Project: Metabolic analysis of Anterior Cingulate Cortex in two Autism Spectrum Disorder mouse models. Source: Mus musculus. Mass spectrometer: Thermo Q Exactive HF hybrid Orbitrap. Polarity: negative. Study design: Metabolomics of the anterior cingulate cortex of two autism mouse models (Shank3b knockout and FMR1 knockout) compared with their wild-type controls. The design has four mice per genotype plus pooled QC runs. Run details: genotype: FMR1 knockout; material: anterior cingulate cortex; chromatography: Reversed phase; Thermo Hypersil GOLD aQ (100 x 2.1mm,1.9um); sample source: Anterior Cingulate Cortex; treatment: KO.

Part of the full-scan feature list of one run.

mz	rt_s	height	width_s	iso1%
294.038	81	2.2e5	6	-
243.977	81	2.2e5	7	-
619.949	81	2.1e5	6	-
491.982	81	2.1e5	6	-
404.999	81	2.1e5	9	-
489.993	81	2.0e5	4	-
442.956	81	2.0e5	6	-
523.969	81	1.9e5	5	-
783.957	81	1.7e5	4	-
605.974	81	1.7e5	5	-
767.982	81	1.7e5	5	-
278.063	81	1.6e5	4	-
430.002	81	1.2e5	4	-
173.010	82	1.2e6	7	-
223.083	82	6.9e5	5	-
362.052	82	4.9e5	4	-
185.044	82	3.5e5	4	-
701.953	82	2.7e5	6	-
157.026	82	2.4e5	18	-
445.976	82	1.9e5	6	-
130.051	83	1.0e6	4	-
233.031	83	8.2e5	5	-
178.019	83	7.4e5	3	-
142.999	83	6.7e5	6	-
382.102	83	6.1e5	3	-
217.084	83	5.4e5	3	-
145.015	83	4.8e5	6	-
341.110	83	4.6e5	4	-
255.013	83	3.9e5	5	-
212.055	83	3.9e5	6	-
196.986	83	3.7e5	5	-
103.041	83	3.7e5	4	-
269.124	83	3.4e5	4	-
450.968	83	3.2e5	5	-
352.990	83	3.1e5	4	-
270.987	83	3.0e5	4	-
285.098	83	2.9e5	3	-
163.062	83	2.7e5	5	-
455.086	83	2.7e5	4	-
205.036	83	2.7e5	4	-
347.041	83	2.6e5	4	-
243.063	83	2.6e5	4	-
111.009	83	2.5e5	8	-
466.941	83	2.1e5	4	-
228.029	83	1.9e5	4	-
181.013	83	1.9e5	5	-
112.988	83	1.6e5	3	-
207.052	83	1.6e5	7	-
390.945	83	1.2e5	7	-
387.027	84	3.7e5	12	-
485.005	84	3.5e5	8	-
224.979	84	3.3e5	13	-
368.964	84	2.4e5	5	-
255.133	84	2.4e5	8	-
574.010	84	2.2e5	5	-
228.086	84	2.0e5	8	-
518.910	84	1.9e5	7	-
728.882	84	1.9e5	7	-
548.942	84	1.7e5	5	-
240.953	84	1.3e5	8	-
810.885	84	1.3e5	5	-
778.937	84	1.1e5	5	-
145.051	84	1.1e5	11	-
362.082	84	1.1e5	7	-
532.926	84	1.2e6	8	16
450.923	84	1.2e6	8	17
254.969	84	1.2e6	10	9
500.979	84	1.0e6	8	14
614.930	84	7.9e5	8	16
598.956	84	7.5e5	8	16
630.904	84	5.7e5	8	19
322.956	84	4.8e5	9	-
548.900	84	4.7e5	8	25
306.982	84	4.4e5	9	-
404.960	84	4.2e5	8	-
420.934	84	4.2e5	8	-
696.934	84	3.7e5	7	-
394.030	84	3.7e5	6	-
712.908	84	3.6e5	7	-
582.982	84	3.5e5	8	-
476.033	84	3.3e5	5	-
492.007	84	3.1e5	6	-
378.056	84	2.8e5	6	-
502.937	84	2.6e5	7	-
296.053	84	2.4e5	6	-
278.987	84	2.4e5	9	-
680.960	84	2.3e5	7	-
412.884	84	2.1e5	9	-
458.968	84	1.9e5	8	-
460.060	84	1.9e5	6	-
388.985	84	1.9e5	8	-
410.004	84	1.9e5	6	-
572.919	84	1.7e5	6	-
209.005	84	1.7e5	14	-
600.914	84	1.7e5	7	-
325.018	84	1.6e5	4	-
280.079	84	1.6e5	6	-
736.870	84	1.5e5	6	-
233.011	84	1.5e5	10	-
271.107	84	1.4e5	7	-
312.027	84	1.4e5	6	-
584.940	84	1.4e5	6	-
540.913	84	1.3e5	7	-
567.008	84	1.3e5	5	-
616.887	84	1.3e5	6	-
558.036	84	1.2e5	6	-
714.906	84	1.2e5	6	-
422.931	84	1.2e5	7	-
589.983	84	1.2e5	6	-
492.914	84	1.2e5	7	-
578.964	84	1.1e5	7	-
494.887	84	1.1e5	6	-
664.985	84	1.1e5	4	-
556.944	84	1.1e5	6	-
497.958	85	9.3e5	11	27
529.906	85	9.0e5	10	45
512.934	85	8.6e5	11	-
399.981	85	5.4e5	13	-
496.960	85	5.3e5	10	-
490.916	85	4.5e5	8	-
294.961	85	4.4e5	9	-
474.942	85	3.9e5	9	-
611.910	85	3.8e5	9	55
398.983	85	3.3e5	15	-
408.912	85	3.0e5	8	-
338.930	85	2.7e5	8	-
654.866	85	2.6e5	7	-
594.938	85	2.5e5	9	-
556.888	85	2.1e5	8	-
486.962	85	2.1e5	7	-
670.840	85	2.1e5	6	-
638.892	85	2.1e5	6	-
572.862	85	2.0e5	8	-
481.984	85	2.0e5	10	-
693.914	85	2.0e5	7	46
646.878	85	1.8e5	7	36
436.908	85	1.7e5	7	-
752.843	85	1.6e5	6	-
506.890	85	1.5e5	8	-
626.886	85	1.4e5	9	-
588.893	85	1.4e5	7	-
483.942	85	1.4e5	10	-
692.916	85	1.3e5	6	-
282.253	85	1.3e5	572	-
480.986	85	1.3e5	8	-
141.028	85	1.2e5	8	-
394.936	85	1.2e5	8	-
677.940	85	1.1e5	7	-
708.889	85	1.1e5	6	-
622.917	85	1.0e5	5	-
414.957	86	8.9e5	14	-
528.908	86	6.0e5	10	-
392.938	86	5.6e5	9	-
141.048	86	4.7e5	10	-
376.964	86	4.2e5	9	-
243.076	86	3.6e5	11	-
595.936	86	3.3e5	10	62
610.912	86	3.1e5	9	-
310.935	86	3.1e5	9	-
499.917	86	2.4e5	10	-
627.884	86	2.1e5	9	60
330.880	86	2.0e5	8	-
236.043	86	1.9e5	11	-
709.888	86	1.8e5	8	52
156.984	86	1.7e5	10	-
278.930	86	1.5e5	11	-
579.962	86	1.5e5	7	-
515.891	86	1.5e5	10	43
498.919	86	1.2e5	10	-
334.866	86	1.0e5	8	-
510.861	86	1.0e5	8	-
430.931	87	6.3e5	13	-
227.102	87	5.2e5	12	-
416.953	87	4.5e5	13	40
318.974	87	3.4e5	19	-
401.939	87	1.9e5	11	-
360.990	87	1.4e5	7	-
294.904	87	1.3e5	10	-
376.907	87	1.3e5	10	-
400.978	87	1.2e5	12	-
292.034	88	1.3e5	11	-
181.010	88	1.1e5	7	-
360.933	88	1.1e5	6	-
400.941	88	1.1e5	14	-
302.964	88	1.1e5	18	-
214.906	89	1.3e5	13	-
316.980	90	9.8e5	20	-
334.949	90	5.3e5	19	29
417.913	90	1.8e5	14	-
270.004	91	1.8e5	31	-
303.962	91	1.8e5	19	-
319.936	91	1.7e5	16	-
235.905	92	1.6e5	4	-
607.891	92	1.3e5	13	-
467.895	92	1.7e5	13	-
118.927	92	1.3e5	10	-
608.890	92	1.4e5	14	-
130.945	93	9.7e5	11	-
113.927	93	2.2e5	60	-
193.023	93	2.1e5	4	-
131.945	93	1.2e5	9	-
591.917	93	1.1e5	13	-
100.934	93	4.1e5	59	-
451.091	93	1.8e5	5	-
235.041	93	1.5e5	5	-
419.065	94	1.4e5	5	-
318.938	94	1.3e5	16	-
235.910	94	2.7e5	12	-
234.912	95	1.5e5	13	-
592.915	95	1.1e5	12	53
508.916	95	1.1e5	15	-
235.963	95	1.0e5	4	-
117.920	95	1.5e5	61	-
509.914	95	1.3e5	18	-
236.037	97	2.3e5	6	-
322.059	97	1.6e5	25	-
510.912	97	1.2e5	17	54
213.909	97	1.9e5	30	-
235.913	97	1.6e5	2	-
210.946	97	1.1e5	13	-
235.906	98	2.0e5	4	-
212.911	99	1.0e5	29	-
246.021	101	2.6e5	8	-
235.040	101	1.6e5	7	-
230.047	101	3.1e5	9	-
264.983	102	1.9e5	10	-
287.981	102	1.4e5	14	-
210.008	102	2.8e5	14	-
235.044	102	1.5e5	7	-
173.105	102	9.4e5	58	-
116.907	102	2.1e5	6	-
234.913	102	1.7e5	6	-
150.040	102	1.4e5	11	-
116.932	103	1.9e5	3	-
235.038	103	1.3e5	2	-
346.057	103	3.3e5	27	-
326.001	104	1.2e5	12	-
325.004	105	7.8e5	10	-
324.007	105	3.1e5	11	-
235.913	105	1.3e5	3	-
263.985	105	1.3e5	10	-
220.961	107	4.0e5	303	-
116.952	107	2.1e5	2	-
290.044	107	1.5e5	26	-
234.962	107	1.1e5	21	-
234.915	107	1.4e5	1	-
235.038	108	1.4e5	6	-
235.908	109	2.7e5	13	-
253.218	109	1.0e5	476	-
222.135	110	4.3e5	55	-
116.931	110	2.3e5	2	-
235.988	110	2.2e5	30	-
235.985	110	2.0e5	14	-
234.989	110	1.5e5	24	-
234.990	110	1.4e5	11	-
116.951	110	2.2e5	3	-
101.061	110	5.6e5	131	-
203.946	112	1.0e5	64	-
135.004	112	2.7e5	3	-
116.907	112	2.2e5	3	-
236.043	112	1.9e5	6	-
234.914	112	1.5e5	3	-
135.061	113	3.7e5	2	-
135.025	113	2.3e5	4	-
116.952	113	2.2e5	3	-
262.070	113	1.2e5	13	-
242.079	114	9.4e5	15	-
469.102	114	1.3e5	17	-
135.059	114	3.7e5	2	-
235.906	114	2.0e5	5	-
116.951	114	2.0e5	3	-
240.871	115	1.3e5	41	-
234.990	115	1.2e5	4	-
356.029	115	3.6e5	12	-
116.952	115	2.4e5	3	-
357.027	116	6.1e5	12	-
119.051	116	4.8e5	11	-
163.041	116	2.1e5	12	-
181.071	116	6.8e5	12	8
296.008	116	1.2e5	11	-
358.024	116	1.0e5	11	-
237.917	117	3.5e5	31	-
235.988	117	1.9e5	6	16
433.045	117	1.4e5	9	33
238.913	117	1.2e6	59	-
151.032	118	1.4e5	9	-
432.047	118	1.0e5	7	-
116.906	118	2.4e5	10	-
150.992	118	2.1e5	3	-
223.949	118	1.6e5	13	-
312.988	118	1.6e5	13	-
387.011	118	1.0e5	10	-
151.060	119	2.3e5	8	-
429.928	119	1.1e5	12	-
445.943	119	1.0e5	13	-
427.933	119	2.2e5	14	-
236.043	119	2.1e5	3	-
133.016	119	1.6e5	12	-
388.009	119	1.3e5	9	-
153.031	119	1.0e5	11	-
328.983	120	2.8e5	11	-
207.980	120	2.2e5	14	-
250.952	120	1.2e6	11	9
252.968	120	1.1e6	13	-
136.029	120	6.4e5	12	-
311.992	120	5.0e5	13	-
235.908	120	2.5e5	4	-
217.035	120	2.5e5	13	-
150.019	120	1.7e5	13	-
333.974	120	1.7e5	12	-
152.024	120	2.4e5	12	-
293.053	120	1.8e5	9	-
404.004	120	1.8e5	10	-
254.966	120	1.7e5	12	-
487.954	120	1.7e5	13	-
403.006	120	1.2e5	8	-
267.965	120	1.0e5	12	-
343.983	120	1.0e5	7	-
108.021	121	7.1e5	12	-
235.956	121	1.0e5	28	-
117.056	121	2.6e5	6	-
206.983	121	2.3e5	12	-
224.947	121	1.6e5	13	-
426.935	121	1.0e5	12	-
326.989	122	7.6e5	12	-
310.994	122	4.2e5	14	-
428.931	122	2.9e5	13	-
116.932	122	2.5e5	2	-
116.951	122	2.5e5	7	-
488.952	122	1.3e5	13	-
193.964	122	1.2e5	86	-
135.059	122	4.9e5	3	8
217.022	122	1.1e5	13	-
151.061	123	1.9e5	5	-
135.004	124	3.8e5	3	-
116.907	124	2.4e5	3	-
135.058	124	1.7e5	2	-
234.914	124	1.5e5	3	-
235.040	125	1.8e5	19	-
236.039	125	2.9e5	17	-
116.952	125	2.6e5	7	-
235.044	126	1.5e5	2	-
235.992	128	1.0e5	79	-
360.999	128	2.7e5	12	-
386.995	128	2.3e5	13	22
130.114	128	1.6e5	6	-
289.068	128	1.4e5	15	-
175.963	128	1.3e5	351	-
236.977	128	1.2e6	492	-
235.907	129	2.6e5	2	-
306.059	129	3.6e5	12	-
378.121	129	1.1e5	6	-
281.037	130	1.1e5	12	-
360.002	130	3.2e5	13	-
342.988	130	3.0e5	14	20
116.953	130	2.3e5	2	-
116.907	130	1.9e5	2	-
375.015	130	2.0e5	9	-
130.062	130	1.4e5	2	-
131.945	130	1.0e5	21	-
279.040	131	3.2e5	12	-
303.084	131	3.1e5	14	15
200.057	131	1.8e5	13	-
176.961	131	1.3e5	320	-
368.985	131	1.2e5	13	-
414.931	131	1.1e5	68	-
181.051	131	1.5e5	9	-
177.969	132	1.0e6	308	-
110.025	132	1.8e5	15	-
346.057	132	1.0e5	13	-
359.004	132	2.9e5	13	-
211.929	132	1.3e5	335	-
221.959	132	8.4e5	309	-
116.923	133	4.1e5	1	-
208.951	133	5.5e5	378	-
373.918	133	1.2e5	114	-
413.932	133	2.1e5	303	-
371.921	134	6.8e5	289	-
412.934	134	3.6e5	296	-
411.937	134	4.8e5	283	-
222.956	134	1.6e5	292	-
486.865	134	1.0e5	59	-
355.910	134	2.4e5	79	-
356.908	135	2.4e5	66	-
237.973	135	2.2e5	337	-
116.931	135	2.9e5	4	-
368.928	136	6.3e5	290	-
372.919	136	1.7e5	265	-
143.072	136	2.3e5	601	-
130.092	137	3.5e5	5	-
116.952	137	2.5e5	4	12
130.095	137	1.9e5	5	-
130.082	137	1.5e5	3	-
130.114	138	4.5e5	4	7
483.010	138	2.0e5	8	-
484.008	138	1.5e5	8	-
228.065	138	1.3e5	5	-
285.272	138	1.2e5	589	-
442.995	138	1.1e5	7	-
482.013	138	1.3e5	7	-
